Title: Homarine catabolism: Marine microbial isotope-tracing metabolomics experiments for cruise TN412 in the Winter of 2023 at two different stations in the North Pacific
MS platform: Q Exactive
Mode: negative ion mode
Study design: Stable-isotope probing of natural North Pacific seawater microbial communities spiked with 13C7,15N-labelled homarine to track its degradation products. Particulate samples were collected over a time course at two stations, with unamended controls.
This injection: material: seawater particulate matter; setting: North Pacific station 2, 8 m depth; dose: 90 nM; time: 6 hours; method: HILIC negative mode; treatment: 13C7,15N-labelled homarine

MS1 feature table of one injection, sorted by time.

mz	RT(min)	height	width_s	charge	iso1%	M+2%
212.236	8.70	4.7e4	9	-	-	-
178.109	8.72	4.3e4	16	-	-	-
66.008	8.73	3.0e5	19	-	-	-
93.008	8.73	1.7e5	17	-	-	-
112.039	8.73	5.3e4	20	-	-	-
94.003	8.73	5.1e4	17	-	-	-
194.905	8.73	4.2e4	33	-	-	-
61.005	8.76	5.6e4	16	-	-	-
180.052	8.79	1.0e5	12	-	-	-
242.078	8.79	4.5e4	13	-	-	-
115.039	8.79	4.3e4	33	-	-	-
61.001	8.81	3.5e5	17	-	-	-
96.976	8.83	1.6e5	118	-	-	-
116.927	8.83	1.5e5	12	-	-	-
72.992	8.86	5.0e4	6	-	-	-
61.027	8.87	6.4e4	12	-	-	-
134.059	8.87	4.8e4	27	-	-	-
172.957	8.89	2.2e5	46	-	-	-
95.979	8.89	2.1e5	326	-	-	-
148.112	8.89	4.2e4	30	-	-	-
180.957	8.90	1.5e5	43	-	-	-
212.018	8.90	5.5e4	33	-	-	-
191.057	8.90	5.3e4	36	-	-	-
352.894	8.90	4.6e4	27	-	-	-
101.023	8.92	6.6e4	25	-	-	-
112.039	8.92	4.9e4	8	-	-	-
116.927	8.93	1.4e5	14	-	-	-
246.930	8.93	1.1e5	45	-	-	-
312.902	8.93	7.4e4	29	-	-	-
210.078	8.95	9.5e4	10	-	-	-
95.975	8.95	6.2e4	45	-	-	-
73.016	8.95	5.8e4	18	-	-	-
200.057	8.95	5.6e4	7	-	-	-
237.089	8.95	4.1e4	10	-	-	-
154.946	8.97	9.8e4	44	-	-	-
123.067	8.98	4.7e4	9	-	-	-
147.030	8.98	4.1e4	19	-	-	-
102.055	9.00	1.6e5	34	-	-	-
172.023	9.00	5.8e4	11	-	-	-
205.073	9.00	4.3e4	8	-	-	-
93.028	9.01	4.5e4	7	-	-	-
72.992	9.01	4.3e4	9	-	-	-
96.959	9.03	9.5e4	7	-	-	-
150.041	9.04	3.3e5	11	-	-	-
256.236	9.04	5.3e4	32	-	-	-
133.015	9.07	4.1e4	13	-	-	-
116.071	9.09	9.1e4	10	-	-	-
76.003	9.12	8.1e4	16	-	-	-
212.017	9.14	4.9e4	10	-	-	-
90.009	9.15	4.6e5	26	-	-	-
186.078	9.15	4.5e5	15	-	-	-
124.051	9.15	4.3e5	21	-	-	-
144.056	9.15	3.8e5	12	-	-	-
173.083	9.15	3.7e5	6	-	-	-
189.078	9.15	3.6e5	4	-	-	-
146.071	9.15	3.5e5	9	-	-	-
135.067	9.15	3.4e5	4	-	-	-
200.094	9.15	3.4e5	4	-	-	-
198.078	9.15	3.2e5	6	-	-	-
172.062	9.15	2.8e5	17	-	-	-
119.024	9.15	2.6e5	4	-	-	-
108.056	9.15	2.5e5	5	-	-	-
160.051	9.15	2.3e5	4	-	-	-
225.089	9.15	2.3e5	5	-	-	-
202.073	9.15	2.3e5	4	-	-	-
133.040	9.15	2.2e5	21	-	-	-
179.057	9.15	2.1e5	7	-	-	-
135.055	9.15	2.0e5	7	-	-	-
161.082	9.15	2.0e5	7	-	-	-
173.046	9.15	1.9e5	7	-	-	-
201.078	9.15	1.8e5	5	-	-	-
185.083	9.15	1.8e5	4	-	-	-
174.078	9.15	1.6e5	6	-	-	-
216.089	9.15	1.6e5	26	-	-	-
183.067	9.15	1.6e5	5	-	-	-
165.077	9.15	1.5e5	4	-	-	-
117.020	9.15	1.4e5	6	-	-	-
210.078	9.15	1.4e5	12	-	-	-
84.019	9.15	1.4e5	9	-	-	-
151.062	9.15	1.2e5	29	-	-	-
142.040	9.15	1.2e5	21	-	-	-
156.942	9.15	1.2e5	6	-	-	-
164.082	9.15	1.2e5	9	-	-	-
148.062	9.15	1.1e5	9	-	-	-
203.093	9.15	1.1e5	28	-	-	-
188.057	9.15	1.1e5	3	-	-	-
158.071	9.15	1.1e5	11	-	-	-
139.050	9.15	1.0e5	11	-	-	-
237.089	9.15	9.6e4	8	-	-	-
199.073	9.15	9.5e4	9	-	-	-
155.035	9.15	9.2e4	10	-	-	-
200.057	9.15	9.1e4	9	-	-	-
239.105	9.15	8.9e4	11	-	-	-
176.082	9.15	8.9e4	28	-	-	-
193.073	9.15	8.5e4	12	-	-	-
117.045	9.15	8.4e4	17	-	-	-
188.093	9.15	7.9e4	6	-	-	-
149.082	9.15	7.9e4	5	-	-	-
158.035	9.15	7.9e4	8	-	-	-
93.045	9.15	7.8e4	14	-	-	-
109.051	9.15	7.5e4	5	-	-	-
176.057	9.15	7.1e4	8	-	-	-
242.104	9.15	5.7e4	17	-	-	-
162.030	9.15	5.4e4	6	-	-	-
99.055	9.15	5.0e4	9	-	-	-
165.041	9.15	4.8e4	5	-	-	-
115.050	9.15	4.1e4	20	-	-	-
165.894	9.17	1.0e5	8	-	-	-
163.896	9.17	8.3e4	7	-	-	-
123.019	9.17	7.7e4	35	-	-	-
61.001	9.18	3.9e5	5	-	-	-
94.004	9.18	6.6e4	23	-	-	-
208.110	9.20	4.1e4	8	-	-	-
303.681	9.21	1.0e5	8	-	-	-
177.077	9.23	2.9e5	18	-	-	-
294.688	9.23	2.3e5	5	-	-	-
135.067	9.23	2.3e5	4	-	-	-
160.062	9.23	2.2e5	5	-	-	-
202.073	9.23	2.1e5	8	-	-	-
187.062	9.23	1.8e5	12	-	-	-
158.046	9.23	1.4e5	13	-	-	-
104.024	9.23	1.4e5	11	-	-	-
213.089	9.23	1.4e5	6	-	-	-
191.093	9.23	1.3e5	8	-	-	-
174.067	9.23	1.2e5	8	-	-	-
164.046	9.23	1.1e5	13	-	-	-
61.027	9.23	8.7e4	53	-	-	-
95.060	9.23	8.6e4	18	-	-	-
298.686	9.23	8.2e4	20	-	-	-
94.040	9.23	8.0e4	14	-	-	-
96.959	9.23	7.0e4	8	-	-	-
112.039	9.23	5.5e4	10	-	-	-
61.011	9.23	4.2e4	6	-	-	-
253.093	9.24	2.6e5	10	-	-	-
296.687	9.24	1.4e5	7	-	-	-
226.054	9.24	8.9e4	62	-	-	-
305.679	9.24	6.0e4	7	-	-	-
180.841	9.26	2.8e5	21	-	-	-
93.033	9.26	2.5e5	53	-	-	-
184.062	9.26	1.5e5	13	-	-	-
211.073	9.26	1.1e5	12	-	-	-
137.046	9.26	9.2e4	17	-	-	-
96.008	9.26	8.1e4	17	-	-	-
72.992	9.26	7.1e4	7	-	-	-
143.107	9.28	1.0e5	19	-	-	-
169.051	9.28	7.9e4	15	-	-	-
116.024	9.29	2.2e5	19	-	-	-
61.115	9.29	1.8e5	33	-	-	-
119.060	9.29	1.5e5	19	-	-	-
115.029	9.29	1.1e5	14	-	-	-
388.639	9.29	9.9e4	19	-	-	-
121.059	9.29	7.4e4	9	-	-	-
110.035	9.31	4.0e5	10	-	-	-
107.024	9.31	3.1e5	17	-	-	-
80.877	9.31	1.5e5	11	-	-	-
78.881	9.31	1.1e5	19	-	-	-
61.027	9.31	9.5e4	9	-	-	-
73.016	9.31	9.5e4	9	-	-	-
118.910	9.31	8.4e4	23	-	-	-
78.905	9.31	8.3e4	18	-	-	-
98.035	9.31	7.3e4	9	-	-	-
218.896	9.31	5.1e4	11	-	-	-
61.017	9.32	3.8e5	5	-	-	-
304.680	9.32	2.9e5	33	-	-	-
101.060	9.32	1.4e5	27	-	-	-
268.732	9.32	1.1e5	14	-	-	-
80.902	9.32	1.0e5	16	-	-	-
72.008	9.32	5.1e4	77	-	-	-
178.843	9.34	2.8e5	20	-	-	-
308.676	9.34	1.1e5	23	-	-	-
107.037	9.34	1.0e5	20	-	-	-
204.089	9.34	9.4e4	15	-	-	-
80.903	9.34	9.2e4	14	-	-	-
492.546	9.34	6.9e4	9	-	-	-
254.882	9.35	2.4e5	22	-	-	-
160.842	9.35	2.1e5	17	-	-	-
138.019	9.35	6.4e4	17	-	-	-
108.019	9.37	2.2e5	12	-	-	-
91.021	9.37	1.5e5	28	-	-	-
300.685	9.37	1.0e5	31	-	-	-
301.683	9.37	9.5e4	25	-	-	-
135.030	9.37	8.1e4	28	-	-	-
63.999	9.37	7.3e4	89	-	-	-
215.009	9.37	7.1e4	75	-	-	-
115.014	9.37	5.6e4	11	-	-	-
214.081	9.39	1.7e5	8	-	-	-
151.025	9.39	1.3e5	26	-	-	-
191.093	9.39	9.4e4	15	-	-	-
162.840	9.39	8.9e4	16	-	-	-
61.037	9.39	6.1e4	31	-	-	-
212.018	9.39	5.2e4	47	-	-	-
61.001	9.40	4.7e5	34	-	-	-
61.036	9.40	9.4e4	59	-	-	-
490.547	9.40	8.1e4	18	-	-	-
78.931	9.40	7.7e4	21	-	-	-
61.001	9.42	4.3e5	8	-	-	-
252.884	9.42	2.7e5	23	-	-	-
208.110	9.42	1.3e5	16	-	-	-
286.731	9.42	1.2e5	18	-	-	-
158.844	9.42	1.1e5	14	-	-	-
129.091	9.42	7.3e4	32	-	-	-
375.604	9.42	6.4e4	11	-	-	-
226.955	9.42	5.2e4	14	-	-	-
89.013	9.43	1.8e5	26	-	-	-
284.733	9.43	1.7e5	16	-	-	-
386.641	9.43	9.3e4	15	-	-	-
210.078	9.43	7.8e4	14	-	-	-
95.024	9.45	3.6e5	23	-	-	-
86.024	9.45	3.6e5	8	-	-	-
107.024	9.45	3.5e5	5	-	-	-
138.066	9.45	2.8e5	7	-	-	-
74.024	9.45	2.5e5	9	-	-	-
96.056	9.45	2.2e5	6	-	-	-
97.040	9.45	2.2e5	6	-	-	-
134.071	9.45	2.1e5	10	-	-	-
125.035	9.45	1.7e5	15	-	-	-
137.035	9.45	1.5e5	20	-	-	-
140.046	9.45	9.0e4	33	-	-	-
146.054	9.45	6.7e4	10	-	-	-
66.008	9.47	4.6e5	5	-	-	-
111.055	9.47	3.9e5	8	-	-	-
65.997	9.47	3.8e5	7	-	-	-
162.066	9.47	3.6e5	28	-	-	-
121.040	9.47	2.5e5	15	-	-	-
149.046	9.47	2.5e5	5	-	-	-
67.029	9.47	2.2e5	33	-	-	-
94.913	9.47	1.6e5	21	-	-	-
190.073	9.47	1.5e5	27	-	-	-
156.056	9.47	1.5e5	15	-	-	-
161.082	9.47	1.4e5	27	-	-	-
165.077	9.47	1.3e5	5	-	-	-
152.046	9.47	1.3e5	10	-	-	-
114.019	9.47	1.3e5	22	-	-	-
120.019	9.47	1.1e5	28	-	-	-
150.030	9.47	1.1e5	16	-	-	-
158.046	9.47	1.1e5	8	-	-	-
98.035	9.47	9.4e4	19	-	-	-
201.078	9.47	9.2e4	16	-	-	-
76.003	9.47	9.0e4	22	-	-	-
94.003	9.47	8.8e4	6	-	-	-
84.044	9.47	8.4e4	17	-	-	-
61.027	9.47	7.5e4	10	-	-	-
191.057	9.47	7.3e4	13	-	-	-
196.062	9.47	7.2e4	9	-	-	-
137.046	9.47	5.6e4	21	-	-	-
122.071	9.47	4.7e4	38	-	-	-
80.954	9.48	9.0e4	21	-	-	-
78.954	9.48	7.2e4	20	-	-	-
306.678	9.50	2.1e5	33	-	-	-
265.922	9.50	7.9e4	12	-	-	-
141.001	9.51	1.1e5	99	-	-	-
89.023	9.51	9.2e4	5	-	-	-
305.680	9.55	5.7e4	19	-	-	-
294.688	9.56	7.2e4	8	-	-	-
95.060	9.56	5.7e4	26	-	-	-
302.683	9.58	2.3e5	33	-	-	-
184.007	9.58	4.7e4	27	-	-	-
212.132	9.58	4.2e4	7	-	-	-
193.072	9.59	5.3e4	10	-	-	-
144.974	9.59	4.8e4	36	-	-	-
165.894	9.61	8.1e4	24	-	-	-
163.896	9.62	1.2e5	6	-	-	-
210.059	9.62	9.2e4	51	-	-	-
134.960	9.62	5.3e4	31	-	-	-
166.957	9.65	6.0e4	22	-	-	-
211.912	9.65	6.0e4	43	-	-	-
222.765	9.65	5.7e4	7	-	-	-
283.637	9.67	4.4e4	42	-	-	-
114.055	9.68	1.4e5	10	-	-	-
76.987	9.70	3.4e5	5	-	-	-
96.911	9.70	1.8e5	4	-	-	-
188.939	9.70	9.5e4	24	-	-	-
138.019	9.70	6.7e4	17	-	-	-
176.057	9.70	5.7e4	10	-	-	-
203.093	9.70	5.1e4	8	-	-	-
68.024	9.70	5.1e4	7	-	-	-
188.093	9.70	4.5e4	29	-	-	-
77.968	9.72	5.0e4	33	-	-	-
61.017	9.73	2.8e5	12	-	-	-
191.093	9.73	6.4e4	21	-	-	-
61.004	9.73	4.8e4	22	-	-	-
92.049	9.75	8.4e4	39	-	-	-
156.942	9.75	8.2e4	25	-	-	-
172.051	9.75	4.7e4	13	-	-	-
94.040	9.75	4.6e4	7	-	-	-
212.132	9.75	4.6e4	40	-	-	-
115.014	9.75	4.1e4	18	-	-	-
116.927	9.76	1.1e5	19	-	-	-
294.904	9.76	5.9e4	17	-	-	-
180.957	9.78	1.7e5	20	-	-	-
162.959	9.78	1.3e5	19	-	-	-
76.990	9.78	1.3e5	43	-	-	-
61.002	9.78	1.1e5	8	-	-	-
282.084	9.78	5.7e4	8	-	-	-
256.236	9.78	5.2e4	14	-	-	-
206.046	9.78	4.7e4	20	-	-	-
191.057	9.79	5.7e4	21	-	-	-
214.080	9.81	1.6e5	39	-	-	-
228.932	9.81	1.1e5	19	-	-	-
172.957	9.81	1.0e5	13	-	-	-
140.965	9.82	1.8e5	29	-	-	-
246.930	9.82	1.2e5	17	-	-	-
132.983	9.82	8.4e4	21	-	-	-
312.902	9.82	5.0e4	20	-	-	-
238.949	9.85	5.8e4	13	-	-	-
260.731	9.85	4.3e4	10	-	-	-
128.034	9.88	5.0e4	14	-	-	-
112.039	9.88	4.5e4	27	-	-	-
414.163	9.90	1.4e5	15	-	-	-
214.783	9.90	7.5e4	10	-	-	-
165.019	9.90	4.4e4	17	-	-	-
172.976	9.90	4.2e4	6	-	-	-
91.021	9.92	1.3e5	37	-	-	-
180.925	9.92	5.6e4	6	-	-	-
216.780	9.93	6.2e4	12	-	-	-
242.104	9.93	4.7e4	17	-	-	-
75.993	9.96	1.2e5	69	-	-	-
198.924	9.96	5.4e4	10	-	-	-
132.019	9.96	5.1e4	11	-	-	-
140.872	9.98	7.7e4	27	-	-	-
76.987	9.99	2.2e5	6	-	-	-
111.019	9.99	1.3e5	6	-	-	-
84.019	9.99	1.1e5	17	-	-	-
76.003	9.99	9.6e4	5	-	-	-
94.004	9.99	7.5e4	6	-	-	-
166.062	9.99	6.2e4	15	-	-	-
73.016	9.99	5.4e4	29	-	-	-
210.078	10.01	9.2e4	11	-	-	-
148.062	10.01	7.5e4	9	-	-	-
119.035	10.01	4.2e4	13	-	-	-
138.874	10.02	2.1e5	24	-	-	-
170.833	10.04	2.1e5	23	-	-	-
87.044	10.04	1.8e5	52	-	-	-
76.958	10.04	8.0e4	40	-	-	-
169.833	10.04	5.6e4	16	-	-	-
135.894	10.04	5.4e4	49	-	-	-
135.970	10.04	4.3e4	18	-	-	-
98.966	10.05	3.4e5	6	-	-	-
136.876	10.05	2.1e5	20	-	-	-
182.929	10.05	1.8e5	17	-	-	-
152.995	10.05	6.3e4	10	-	-	-
214.081	10.07	1.3e5	27	-	-	-
79.029	10.08	6.4e4	37	-	-	-
61.036	10.10	7.0e4	48	-	-	-
167.836	10.10	4.4e4	20	-	-	-
253.093	10.11	4.0e5	12	-	-	-
134.894	10.11	4.0e5	40	-	-	-
184.927	10.11	7.5e4	17	-	-	-
335.017	10.11	6.8e4	12	-	-	-
333.019	10.11	6.7e4	13	-	-	-
168.835	10.13	1.3e5	20	-	-	-
172.830	10.13	1.1e5	21	-	-	-
61.017	10.15	3.8e5	10	-	-	-
174.828	10.15	5.8e4	17	-	-	-
176.046	10.15	4.3e4	15	-	-	-
76.987	10.16	1.4e5	5	-	-	-
179.057	10.16	5.5e4	9	-	-	-
130.956	10.16	4.3e4	35	-	-	-
215.033	10.18	9.3e4	11	-	-	-
132.867	10.18	6.7e4	40	-	-	-
155.035	10.18	6.2e4	28	-	-	-
154.061	10.18	5.2e4	52	-	-	-
180.066	10.18	5.1e4	16	-	-	-
243.100	10.18	4.7e4	15	-	-	-
229.084	10.18	4.2e4	5	-	-	-
187.097	10.19	9.0e4	9	-	-	-
61.027	10.19	5.7e4	27	-	-	-
208.845	10.19	5.2e4	15	-	-	-
210.931	10.21	1.4e5	23	-	-	-
136.891	10.21	1.3e5	45	-	-	-
176.836	10.24	7.5e4	15	-	-	-
330.919	10.24	7.0e4	26	-	-	-
208.934	10.25	3.4e5	23	-	-	-
74.961	10.25	1.6e5	21	-	-	-
174.838	10.25	1.2e5	17	-	-	-
286.912	10.25	8.2e4	18	-	-	-
214.945	10.25	8.1e4	11	-	-	-
156.997	10.25	6.8e4	12	-	-	-
246.806	10.25	5.3e4	17	-	-	-
156.911	10.27	1.2e5	21	-	-	-
212.948	10.27	1.1e5	13	-	-	-
152.883	10.27	1.0e5	32	-	-	-
270.798	10.27	7.1e4	29	-	-	-
340.003	10.27	5.2e4	8	-	-	-
170.881	10.27	4.4e4	19	-	-	-
61.001	10.28	2.4e5	17	-	-	-
93.033	10.28	1.3e5	27	-	-	-
338.006	10.28	7.1e4	6	-	-	-
172.841	10.28	6.9e4	22	-	-	-
188.847	10.28	6.6e4	21	-	-	-
150.055	10.28	5.2e4	13	-	-	-
248.804	10.28	4.6e4	13	-	-	-
61.017	10.31	1.5e5	20	-	-	-
150.886	10.31	9.9e4	34	-	-	-
210.842	10.31	5.5e4	11	-	-	-
304.765	10.31	4.1e4	12	-	-	-
74.961	10.33	1.4e5	26	-	-	-
96.911	10.33	4.4e4	6	-	-	-
92.959	10.34	2.3e5	24	-	-	-
312.909	10.34	8.8e4	24	-	-	-
